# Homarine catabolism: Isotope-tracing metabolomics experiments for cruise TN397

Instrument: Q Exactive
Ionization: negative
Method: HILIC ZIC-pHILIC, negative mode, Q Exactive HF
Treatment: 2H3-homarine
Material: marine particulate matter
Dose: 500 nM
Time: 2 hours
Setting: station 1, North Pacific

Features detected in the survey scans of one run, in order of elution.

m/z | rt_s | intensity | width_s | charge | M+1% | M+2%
137.054 | 182 | 4.9e4 | 15 | - | - | -
95.975 | 182 | 4.1e4 | 7 | - | - | -
176.093 | 183 | 4.5e4 | 8 | - | - | -
112.051 | 184 | 1.7e5 | 8 | - | - | -
114.935 | 184 | 1.2e5 | 10 | - | - | -
93.020 | 184 | 7.8e4 | 6 | - | - | -
96.019 | 184 | 7.5e4 | 7 | - | - | -
248.766 | 184 | 6.6e4 | 29 | - | - | -
211.912 | 184 | 5.7e4 | 6 | - | - | -
178.073 | 184 | 5.2e4 | 10 | - | - | -
212.236 | 184 | 5.0e4 | 6 | - | - | -
108.032 | 184 | 4.6e4 | 7 | - | - | -
179.093 | 184 | 3.9e4 | 15 | - | - | -
336.328 | 185 | 7.0e4 | 109 | - | - | -
110.043 | 186 | 1.2e5 | 15 | - | - | -
117.045 | 186 | 6.4e4 | 35 | - | - | -
238.128 | 186 | 4.7e4 | 14 | - | - | -
226.980 | 189 | 4.1e4 | 5 | - | - | -
150.030 | 190 | 7.2e4 | 18 | - | - | -
201.089 | 190 | 6.3e4 | 20 | - | - | -
165.041 | 190 | 5.9e4 | 17 | - | - | -
93.000 | 190 | 5.1e4 | 15 | - | - | -
311.169 | 190 | 5.1e4 | 5 | - | - | -
80.916 | 190 | 5.0e4 | 19 | - | - | -
114.055 | 190 | 4.2e4 | 6 | - | - | -
90.009 | 192 | 3.9e5 | 48 | - | - | -
143.035 | 192 | 9.8e4 | 7 | - | - | -
187.073 | 192 | 8.6e4 | 18 | - | - | -
196.062 | 192 | 7.3e4 | 54 | - | - | -
125.071 | 192 | 7.2e4 | 38 | - | - | -
146.046 | 192 | 6.1e4 | 10 | - | - | -
203.093 | 192 | 6.0e4 | 18 | - | - | -
228.089 | 192 | 5.6e4 | 32 | - | - | -
229.084 | 192 | 4.8e4 | 15 | - | - | -
147.056 | 192 | 3.9e4 | 6 | - | - | -
115.006 | 192 | 3.7e4 | 12 | - | - | -
61.037 | 194 | 8.1e4 | 8 | - | - | -
82.960 | 195 | 5.2e4 | 10 | - | - | -
148.070 | 195 | 4.7e4 | 8 | - | - | -
172.070 | 195 | 4.0e4 | 11 | - | - | -
136.990 | 196 | 6.4e4 | 16 | - | - | -
74.993 | 196 | 4.8e4 | 11 | - | - | -
293.176 | 197 | 6.8e4 | 55 | - | - | -
96.984 | 197 | 4.7e4 | 15 | - | - | -
204.089 | 198 | 9.5e4 | 5 | - | - | -
150.030 | 198 | 7.0e4 | 6 | - | - | -
176.057 | 198 | 5.3e4 | 4 | - | - | -
139.062 | 199 | 3.8e4 | 5 | - | - | -
170.996 | 200 | 6.4e4 | 46 | - | - | -
239.113 | 200 | 5.7e4 | 108 | - | - | -
213.089 | 202 | 1.2e5 | 14 | - | - | -
248.766 | 202 | 6.4e4 | 24 | - | - | -
116.034 | 202 | 5.7e4 | 15 | - | - | -
93.000 | 202 | 4.5e4 | 5 | - | - | -
199.170 | 203 | 7.5e4 | 29 | - | - | -
117.928 | 203 | 5.5e4 | 11 | - | - | -
311.169 | 203 | 4.5e4 | 5 | - | - | -
61.002 | 204 | 1.8e5 | 5 | - | - | -
99.008 | 204 | 6.6e4 | 17 | - | - | -
249.179 | 204 | 6.1e4 | 12 | - | - | -
128.034 | 205 | 5.9e4 | 31 | - | - | -
61.004 | 205 | 9.0e4 | 12 | - | - | -
139.937 | 205 | 6.1e4 | 12 | - | - | -
135.067 | 206 | 3.0e5 | 6 | - | - | -
249.970 | 206 | 2.6e5 | 116 | - | - | -
200.094 | 206 | 2.2e5 | 5 | - | - | -
143.107 | 206 | 1.8e5 | 379 | - | - | -
216.089 | 206 | 1.7e5 | 5 | - | - | -
184.062 | 206 | 1.5e5 | 8 | - | - | -
135.030 | 206 | 1.5e5 | 8 | - | - | -
187.062 | 206 | 1.5e5 | 13 | - | - | -
114.935 | 206 | 1.5e5 | 20 | - | - | -
133.059 | 206 | 1.5e5 | 6 | - | - | -
61.027 | 206 | 1.3e5 | 12 | - | - | -
147.030 | 206 | 1.2e5 | 5 | - | - | -
117.045 | 206 | 1.2e5 | 8 | - | - | -
203.093 | 206 | 1.0e5 | 5 | - | - | -
211.073 | 206 | 8.9e4 | 17 | - | - | -
199.073 | 206 | 7.4e4 | 11 | - | - | -
134.046 | 206 | 7.0e4 | 14 | - | - | -
337.906 | 206 | 5.6e4 | 19 | - | - | -
126.066 | 206 | 5.4e4 | 10 | - | - | -
218.105 | 206 | 5.2e4 | 37 | - | - | -
123.968 | 206 | 4.9e4 | 7 | - | - | -
93.020 | 206 | 4.7e4 | 6 | - | - | -
151.039 | 206 | 4.5e4 | 15 | - | - | -
123.945 | 206 | 4.3e4 | 7 | - | - | -
177.078 | 207 | 4.4e5 | 5 | - | - | -
175.062 | 207 | 3.8e5 | 5 | - | - | -
144.056 | 207 | 3.8e5 | 5 | - | - | -
198.078 | 207 | 3.0e5 | 5 | - | - | -
189.078 | 207 | 2.8e5 | 5 | - | - | -
89.013 | 207 | 2.8e5 | 7 | - | - | -
162.078 | 207 | 2.7e5 | 9 | - | - | -
119.060 | 207 | 2.6e5 | 5 | - | - | -
160.062 | 207 | 2.4e5 | 6 | - | - | -
190.073 | 207 | 2.2e5 | 7 | - | - | -
161.046 | 207 | 2.2e5 | 8 | - | - | -
137.035 | 207 | 2.2e5 | 14 | - | - | -
158.046 | 207 | 2.1e5 | 6 | - | - | -
133.040 | 207 | 2.0e5 | 7 | - | - | -
94.040 | 207 | 1.9e5 | 12 | - | - | -
185.083 | 207 | 1.6e5 | 8 | - | - | -
173.046 | 207 | 1.5e5 | 5 | - | - | -
117.020 | 207 | 1.5e5 | 5 | - | - | -
225.089 | 207 | 1.5e5 | 5 | - | - | -
213.089 | 207 | 1.3e5 | 8 | - | - | -
115.029 | 207 | 1.1e5 | 9 | - | - | -
158.072 | 207 | 1.1e5 | 9 | - | - | -
187.073 | 207 | 1.1e5 | 7 | - | - | -
155.036 | 207 | 1.0e5 | 8 | - | - | -
61.036 | 207 | 9.8e4 | 62 | - | - | -
228.089 | 207 | 9.3e4 | 20 | - | - | -
201.089 | 207 | 8.9e4 | 9 | - | - | -
68.024 | 207 | 8.7e4 | 32 | - | - | -
243.100 | 207 | 8.7e4 | 13 | - | - | -
239.106 | 207 | 8.7e4 | 40 | - | - | -
191.057 | 207 | 7.9e4 | 14 | - | - | -
96.044 | 207 | 7.6e4 | 86 | - | - | -
164.057 | 207 | 7.1e4 | 11 | - | - | -
200.057 | 207 | 4.9e4 | 13 | - | - | -
178.073 | 207 | 4.6e4 | 23 | - | - | -
192.913 | 209 | 8.0e4 | 7 | - | - | -
206.046 | 209 | 4.2e4 | 9 | - | - | -
83.043 | 210 | 7.1e4 | 40 | - | - | -
214.081 | 211 | 1.0e5 | 17 | - | - | -
95.975 | 211 | 5.6e4 | 22 | - | - | -
110.071 | 212 | 5.6e4 | 12 | - | - | -
283.637 | 212 | 3.7e4 | 13 | - | - | -
213.089 | 213 | 7.6e4 | 6 | - | - | -
110.975 | 214 | 2.1e5 | 12 | - | - | -
146.965 | 214 | 4.7e4 | 7 | - | - | -
109.941 | 215 | 5.1e4 | 7 | - | - | -
80.916 | 215 | 4.5e4 | 9 | - | - | -
74.993 | 216 | 6.7e4 | 16 | - | - | -
196.063 | 217 | 8.7e4 | 7 | - | - | -
137.071 | 217 | 6.8e4 | 19 | - | - | -
178.062 | 217 | 6.2e4 | 8 | - | - | -
108.044 | 217 | 4.4e4 | 11 | - | - | -
137.054 | 217 | 4.0e4 | 9 | - | - | -
93.019 | 219 | 5.6e4 | 11 | - | - | -
105.982 | 219 | 5.1e4 | 6 | - | - | -
82.953 | 220 | 2.5e5 | 8 | - | - | -
228.070 | 221 | 5.2e4 | 9 | - | - | -
84.950 | 222 | 1.0e5 | 9 | - | - | -
122.024 | 222 | 8.4e4 | 26 | - | - | -
243.100 | 222 | 6.2e4 | 28 | - | - | -
134.054 | 222 | 5.9e4 | 17 | - | - | -
189.089 | 222 | 5.8e4 | 13 | - | - | -
187.108 | 222 | 4.6e4 | 8 | - | - | -
229.084 | 225 | 3.8e4 | 14 | - | - | -
206.046 | 226 | 4.3e4 | 7 | - | - | -
139.937 | 226 | 4.1e4 | 9 | - | - | -
191.093 | 227 | 1.1e5 | 15 | - | - | -
200.057 | 227 | 5.7e4 | 18 | - | - | -
126.066 | 227 | 5.5e4 | 20 | - | - | -
152.082 | 227 | 5.2e4 | 26 | - | - | -
115.039 | 228 | 2.2e5 | 27 | - | - | -
87.008 | 228 | 2.0e5 | 34 | - | - | -
117.928 | 228 | 5.8e4 | 21 | - | - | -
137.054 | 228 | 5.8e4 | 19 | - | - | -
76.969 | 229 | 3.2e5 | 69 | - | - | -
248.767 | 229 | 5.0e4 | 6 | - | - | -
182.047 | 229 | 3.9e4 | 5 | - | - | -
103.039 | 229 | 2.1e5 | 23 | - | - | -
210.078 | 229 | 1.2e5 | 7 | - | - | -
155.001 | 229 | 1.0e5 | 14 | - | - | -
193.073 | 229 | 6.8e4 | 19 | - | - | -
221.155 | 229 | 6.6e4 | 72 | - | - | -
61.005 | 229 | 6.4e4 | 10 | - | - | -
227.105 | 229 | 5.9e4 | 17 | - | - | -
179.093 | 229 | 5.3e4 | 14 | - | - | -
172.070 | 229 | 4.8e4 | 20 | - | - | -
113.023 | 229 | 3.8e4 | 5 | - | - | -
108.045 | 230 | 4.8e4 | 5 | - | - | -
114.055 | 230 | 4.3e4 | 10 | - | - | -
149.071 | 230 | 4.1e4 | 8 | - | - | -
93.045 | 232 | 1.1e5 | 15 | - | - | -
112.039 | 232 | 7.7e4 | 17 | - | - | -
147.056 | 232 | 6.8e4 | 11 | - | - | -
122.054 | 232 | 6.0e4 | 9 | - | - | -
255.100 | 232 | 5.6e4 | 10 | - | - | -
164.057 | 232 | 5.3e4 | 8 | - | - | -
148.070 | 232 | 4.4e4 | 5 | - | - | -
117.020 | 233 | 1.3e5 | 15 | - | - | -
197.082 | 233 | 7.0e4 | 9 | - | - | -
141.066 | 233 | 4.8e4 | 5 | - | - | -
180.078 | 233 | 4.3e4 | 16 | - | - | -
93.000 | 234 | 5.2e4 | 24 | - | - | -
199.062 | 234 | 4.4e4 | 11 | - | - | -
97.003 | 235 | 5.5e4 | 24 | - | - | -
98.035 | 236 | 1.9e5 | 16 | - | - | -
84.027 | 236 | 1.2e5 | 15 | - | - | -
150.030 | 236 | 1.0e5 | 26 | - | - | -
85.003 | 236 | 8.3e4 | 14 | - | - | -
154.061 | 236 | 7.5e4 | 21 | - | - | -
116.034 | 236 | 6.4e4 | 27 | - | - | -
96.019 | 236 | 6.1e4 | 43 | - | - | -
207.088 | 236 | 5.8e4 | 21 | - | - | -
222.970 | 236 | 5.7e4 | 7 | - | - | -
131.043 | 236 | 4.9e4 | 7 | - | - | -
115.075 | 237 | 4.2e5 | 43 | - | - | -
110.043 | 237 | 1.6e5 | 15 | - | - | -
239.140 | 237 | 7.5e4 | 30 | - | - | -
99.055 | 237 | 6.9e4 | 22 | - | - | -
82.960 | 237 | 6.2e4 | 7 | - | - | -
223.074 | 237 | 5.9e4 | 16 | - | - | -
226.971 | 237 | 5.3e4 | 16 | - | - | -
473.284 | 237 | 4.0e4 | 8 | - | - | -
61.018 | 238 | 3.9e5 | 5 | - | - | -
215.092 | 238 | 1.5e5 | 7 | - | - | -
211.097 | 238 | 1.1e5 | 5 | - | - | -
134.046 | 238 | 9.3e4 | 24 | - | - | -
248.766 | 238 | 6.3e4 | 6 | - | - | -
337.907 | 238 | 5.3e4 | 9 | - | - | -
175.098 | 238 | 4.1e4 | 8 | - | - | -
214.080 | 239 | 1.0e5 | 42 | - | - | -
166.062 | 239 | 8.7e4 | 26 | - | - | -
124.059 | 239 | 6.5e4 | 10 | - | - | -
129.055 | 239 | 6.2e4 | 63 | - | - | -
230.105 | 239 | 5.9e4 | 9 | - | - | -
124.019 | 239 | 4.2e4 | 11 | - | - | -
170.996 | 239 | 7.3e4 | 43 | - | - | -
311.169 | 239 | 5.1e4 | 8 | - | - | -
249.178 | 239 | 5.1e4 | 6 | - | - | -
91.039 | 242 | 6.0e4 | 32 | - | - | -
249.098 | 242 | 5.6e4 | 17 | - | - | -
132.039 | 244 | 6.6e4 | 5 | - | - | -
205.073 | 244 | 6.1e4 | 10 | - | - | -
116.034 | 245 | 5.6e4 | 4 | - | - | -
74.993 | 246 | 6.0e4 | 6 | - | - | -
200.057 | 246 | 4.9e4 | 8 | - | - | -
109.941 | 247 | 6.0e4 | 8 | - | - | -
96.959 | 247 | 4.7e4 | 8 | - | - | -
151.051 | 248 | 7.7e4 | 28 | - | - | -
227.105 | 248 | 7.4e4 | 27 | - | - | -
119.048 | 248 | 5.9e4 | 19 | - | - | -
117.091 | 249 | 8.9e4 | 130 | - | - | -
237.089 | 250 | 5.7e4 | 7 | - | - | -
88.039 | 250 | 5.0e4 | 13 | - | - | -
222.970 | 250 | 4.2e4 | 9 | - | - | -
61.027 | 250 | 1.1e5 | 38 | - | - | -
108.045 | 250 | 4.8e4 | 33 | - | - | -
239.113 | 250 | 4.7e4 | 18 | - | - | -
116.933 | 250 | 4.5e4 | 26 | - | - | -
102.055 | 251 | 2.0e5 | 291 | - | - | -
207.066 | 251 | 1.6e5 | 29 | - | - | -
80.916 | 251 | 5.8e4 | 6 | - | - | -
192.089 | 251 | 4.8e4 | 20 | - | - | -
125.035 | 252 | 2.9e5 | 6 | - | - | -
112.051 | 252 | 2.2e5 | 5 | - | - | -
152.046 | 252 | 2.0e5 | 11 | - | - | -
117.020 | 252 | 1.3e5 | 13 | - | - | -
94.004 | 252 | 1.3e5 | 39 | - | - | -
95.060 | 252 | 1.2e5 | 48 | - | - | -
119.035 | 252 | 1.1e5 | 44 | - | - | -
123.030 | 252 | 8.2e4 | 27 | - | - | -
129.018 | 252 | 8.0e4 | 24 | - | - | -
132.019 | 252 | 6.2e4 | 18 | - | - | -
152.082 | 252 | 5.8e4 | 14 | - | - | -
100.003 | 253 | 9.0e4 | 27 | - | - | -
192.052 | 253 | 5.5e4 | 26 | - | - | -
120.019 | 254 | 1.2e5 | 10 | - | - | -
201.089 | 254 | 8.6e4 | 38 | - | - | -
112.014 | 254 | 6.5e4 | 14 | - | - | -
137.054 | 254 | 6.0e4 | 5 | - | - | -
96.019 | 254 | 5.5e4 | 11 | - | - | -
180.077 | 254 | 4.3e4 | 5 | - | - | -
84.019 | 255 | 2.9e5 | 6 | - | - | -
213.089 | 255 | 1.6e5 | 6 | - | - | -
140.046 | 255 | 1.6e5 | 7 | - | - | -
94.040 | 255 | 1.3e5 | 14 | - | - | -
151.062 | 255 | 1.1e5 | 6 | - | - | -
187.073 | 255 | 9.2e4 | 37 | - | - | -
176.057 | 255 | 8.2e4 | 59 | - | - | -
191.057 | 255 | 7.9e4 | 37 | - | - | -
178.073 | 255 | 7.7e4 | 16 | - | - | -
193.073 | 255 | 7.4e4 | 12 | - | - | -
93.019 | 255 | 7.2e4 | 10 | - | - | -
99.055 | 255 | 6.6e4 | 17 | - | - | -
148.070 | 255 | 3.8e4 | 16 | - | - | -
96.959 | 256 | 1.0e5 | 5 | - | - | -
151.051 | 256 | 7.4e4 | 11 | - | - | -
189.089 | 256 | 6.0e4 | 26 | - | - | -
170.047 | 256 | 5.4e4 | 10 | - | - | -
109.941 | 257 | 4.6e4 | 5 | - | - | -
116.928 | 258 | 3.0e5 | 22 | - | - | -
172.957 | 259 | 1.2e5 | 33 | - | - | -
151.070 | 259 | 4.3e4 | 10 | - | - | -
239.140 | 260 | 6.1e4 | 25 | - | - | -
103.029 | 260 | 5.2e4 | 22 | - | - | -
115.014 | 260 | 4.9e4 | 18 | - | - | -
88.039 | 260 | 4.7e4 | 5 | - | - | -
119.060 | 261 | 2.7e5 | 7 | - | - | -
119.024 | 261 | 2.2e5 | 9 | - | - | -
146.035 | 261 | 2.0e5 | 15 | - | - | -
201.078 | 261 | 1.9e5 | 15 | - | - | -
174.067 | 261 | 1.5e5 | 5 | - | - | -
149.083 | 261 | 1.3e5 | 15 | - | - | -
142.040 | 261 | 1.1e5 | 7 | - | - | -
196.063 | 261 | 9.8e4 | 6 | - | - | -
176.094 | 261 | 9.7e4 | 7 | - | - | -
243.100 | 261 | 9.6e4 | 5 | - | - | -
176.082 | 261 | 9.4e4 | 19 | - | - | -
230.105 | 261 | 8.4e4 | 19 | - | - | -
211.074 | 261 | 8.0e4 | 17 | - | - | -
178.062 | 261 | 8.0e4 | 16 | - | - | -
205.073 | 261 | 7.1e4 | 9 | - | - | -
158.055 | 261 | 6.4e4 | 8 | - | - | -
200.057 | 261 | 5.8e4 | 10 | - | - | -
132.039 | 261 | 4.9e4 | 12 | - | - | -
115.006 | 261 | 4.6e4 | 24 | - | - | -
117.020 | 262 | 7.0e4 | 12 | - | - | -
169.051 | 263 | 9.8e4 | 43 | - | - | -
284.268 | 264 | 1.1e5 | 120 | - | - | -
135.970 | 264 | 9.0e4 | 30 | - | - | -
249.098 | 265 | 8.2e4 | 20 | - | - | -
238.128 | 265 | 5.5e4 | 11 | - | - | -
109.941 | 265 | 5.4e4 | 9 | - | - | -
239.113 | 265 | 3.9e4 | 5 | - | - | -
137.054 | 266 | 4.3e4 | 9 | - | - | -
99.044 | 267 | 4.0e4 | 7 | - | - | -
208.110 | 268 | 1.2e5 | 12 | - | - | -
213.089 | 269 | 9.6e4 | 6 | - | - | -
66.017 | 269 | 8.2e4 | 27 | - | - | -
199.170 | 271 | 6.1e4 | 41 | - | - | -
124.024 | 271 | 5.0e4 | 7 | - | - | -
117.020 | 271 | 1.5e5 | 7 | - | - | -
187.073 | 271 | 8.1e4 | 7 | - | - | -
229.084 | 271 | 7.3e4 | 8 | - | - | -
91.039 | 271 | 5.4e4 | 23 | - | - | -
138.030 | 272 | 1.6e5 | 9 | - | - | -
230.105 | 272 | 6.9e4 | 8 | - | - | -
182.047 | 272 | 5.2e4 | 8 | - | - | -
115.014 | 272 | 3.7e4 | 5 | - | - | -
112.051 | 273 | 2.3e5 | 5 | - | - | -
152.046 | 273 | 2.1e5 | 5 | - | - | -
140.046 | 273 | 2.0e5 | 13 | - | - | -
94.004 | 273 | 1.8e5 | 5 | - | - | -
72.992 | 273 | 1.6e5 | 4 | - | - | -
123.019 | 273 | 1.5e5 | 20 | - | - | -
166.062 | 273 | 1.5e5 | 6 | - | - | -
154.061 | 273 | 1.3e5 | 5 | - | - | -
110.024 | 273 | 1.2e5 | 18 | - | - | -
112.039 | 273 | 1.1e5 | 9 | - | - | -
191.057 | 273 | 1.0e5 | 23 | - | - | -
100.003 | 273 | 9.2e4 | 8 | - | - | -
126.030 | 273 | 8.6e4 | 39 | - | - | -
85.003 | 273 | 6.0e4 | 14 | - | - | -
61.115 | 274 | 2.4e5 | 52 | - | - | -
61.004 | 274 | 9.3e4 | 9 | - | - | -
108.044 | 274 | 4.2e4 | 5 | - | - | -
93.020 | 275 | 7.6e4 | 29 | - | - | -
131.043 | 275 | 4.3e4 | 5 | - | - | -
156.056 | 276 | 1.3e5 | 16 | - | - | -
213.089 | 276 | 1.0e5 | 9 | - | - | -
114.935 | 276 | 9.6e4 | 17 | - | - | -
237.089 | 276 | 9.0e4 | 20 | - | - | -
128.034 | 276 | 6.2e4 | 46 | - | - | -
129.030 | 276 | 5.9e4 | 22 | - | - | -
187.099 | 276 | 5.6e4 | 6 | - | - | -
146.965 | 277 | 1.9e5 | 18 | - | - | -
62.984 | 277 | 1.7e5 | 16 | - | - | -
273.077 | 277 | 1.1e5 | 17 | - | - | -
211.946 | 277 | 8.8e4 | 10 | - | - | -
95.975 | 277 | 7.2e4 | 57 | - | - | -
170.047 | 277 | 4.2e4 | 9 | - | - | -
103.029 | 278 | 6.3e4 | 18 | - | - | -
63.991 | 279 | 3.0e5 | 16 | - | - | -
73.016 | 279 | 1.6e5 | 57 | - | - | -
115.075 | 280 | 3.9e5 | 76 | - | - | -
61.978 | 280 | 9.0e4 | 15 | - | - | -
134.046 | 280 | 6.4e4 | 8 | - | - | -
65.997 | 281 | 4.0e5 | 13 | - | - | -
161.046 | 281 | 2.1e5 | 14 | - | - | -
104.024 | 281 | 2.0e5 | 13 | - | - | -
61.961 | 281 | 1.4e5 | 12 | - | - | -
143.036 | 281 | 1.3e5 | 10 | - | - | -
222.063 | 281 | 1.0e5 | 7 | - | - | -
152.082 | 281 | 7.8e4 | 8 | - | - | -
172.062 | 282 | 4.3e5 | 5 | - | - | -
121.040 | 282 | 3.6e5 | 14 | - | - | -
67.029 | 282 | 3.6e5 | 7 | - | - | -
162.067 | 282 | 3.5e5 | 32 | - | - | -
69.008 | 282 | 3.5e5 | 22 | - | - | -
116.024 | 282 | 2.8e5 | 13 | - | - | -
161.083 | 282 | 2.6e5 | 17 | - | - | -
112.051 | 282 | 2.3e5 | 5 | - | - | -
98.035 | 282 | 2.3e5 | 7 | - | - | -
190.073 | 282 | 2.2e5 | 7 | - | - | -
119.024 | 282 | 2.1e5 | 4 | - | - | -
133.040 | 282 | 2.0e5 | 4 | - | - | -
200.094 | 282 | 2.0e5 | 4 | - | - | -
174.078 | 282 | 1.8e5 | 18 | - | - | -
114.019 | 282 | 1.7e5 | 12 | - | - | -
213.089 | 282 | 1.7e5 | 7 | - | - | -
137.046 | 282 | 1.6e5 | 13 | - | - | -
225.089 | 282 | 1.6e5 | 4 | - | - | -
95.060 | 282 | 1.6e5 | 7 | - | - | -
173.046 | 282 | 1.6e5 | 13 | - | - | -
